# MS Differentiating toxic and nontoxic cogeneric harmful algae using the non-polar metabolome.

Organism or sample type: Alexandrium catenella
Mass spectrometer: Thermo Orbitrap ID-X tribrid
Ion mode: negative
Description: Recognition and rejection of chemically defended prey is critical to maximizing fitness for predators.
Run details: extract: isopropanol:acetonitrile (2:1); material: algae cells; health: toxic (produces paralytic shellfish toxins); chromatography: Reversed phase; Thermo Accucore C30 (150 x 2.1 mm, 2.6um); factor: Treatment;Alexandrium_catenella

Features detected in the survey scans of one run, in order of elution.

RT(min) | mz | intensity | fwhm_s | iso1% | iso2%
5.49 | 1274.878 | 1.1e5 | 2 | - | -
5.49 | 869.506 | 9.2e4 | 4 | - | -
5.49 | 1059.715 | 9.0e4 | 11 | - | -
5.50 | 1618.036 | 2.9e5 | 4 | 102 | 94
5.50 | 837.568 | 2.9e5 | 4 | 47 | -
5.50 | 1027.566 | 1.8e5 | 4 | - | -
5.50 | 822.519 | 1.7e5 | 6 | - | -
5.51 | 1406.037 | 2.4e5 | 4 | 103 | 73
5.51 | 881.575 | 1.7e5 | 4 | 55 | -
5.51 | 1025.550 | 1.3e5 | 4 | 93 | -
5.51 | 1432.036 | 1.2e5 | 3 | 104 | -
5.51 | 1054.584 | 1.2e5 | 3 | - | -
5.51 | 835.595 | 9.5e4 | 4 | - | -
5.52 | 1028.569 | 1.9e5 | 4 | 28 | -
5.52 | 1019.501 | 1.4e5 | 4 | - | -
5.52 | 747.542 | 1.3e5 | 10 | 74 | -
5.52 | 769.547 | 9.6e4 | 4 | - | -
5.52 | 827.539 | 9.0e4 | 4 | - | -
5.53 | 341.145 | 1.3e5 | 8 | - | -
5.53 | 593.082 | 1.2e5 | 8 | - | -
5.53 | 1009.700 | 1.1e5 | 7 | - | -
5.53 | 294.950 | 9.3e4 | 7 | - | -
5.55 | 809.579 | 9.7e4 | 6 | 57 | -
5.55 | 501.036 | 9.7e4 | 42 | - | -
5.55 | 831.543 | 8.9e4 | 13 | - | -
5.55 | 358.994 | 1.4e5 | 16 | - | -
5.55 | 991.581 | 1.3e5 | 6 | - | -
5.56 | 771.563 | 3.4e5 | 6 | 60 | -
5.56 | 1009.555 | 3.0e5 | 7 | 72 | 22
5.57 | 1035.532 | 8.7e4 | 8 | 79 | -
5.57 | 247.000 | 8.7e4 | 40 | - | -
5.58 | 212.911 | 1.4e5 | 8 | - | -
5.58 | 759.488 | 1.2e5 | 3 | - | -
5.58 | 435.007 | 8.7e4 | 27 | - | -
5.59 | 299.099 | 3.8e5 | 19 | - | -
5.59 | 291.008 | 1.5e5 | 16 | - | -
5.59 | 455.014 | 1.3e5 | 19 | - | -
5.60 | 691.500 | 5.2e5 | 5 | 33 | -
5.60 | 789.565 | 3.0e5 | 6 | 56 | -
5.60 | 696.471 | 2.0e5 | 3 | - | -
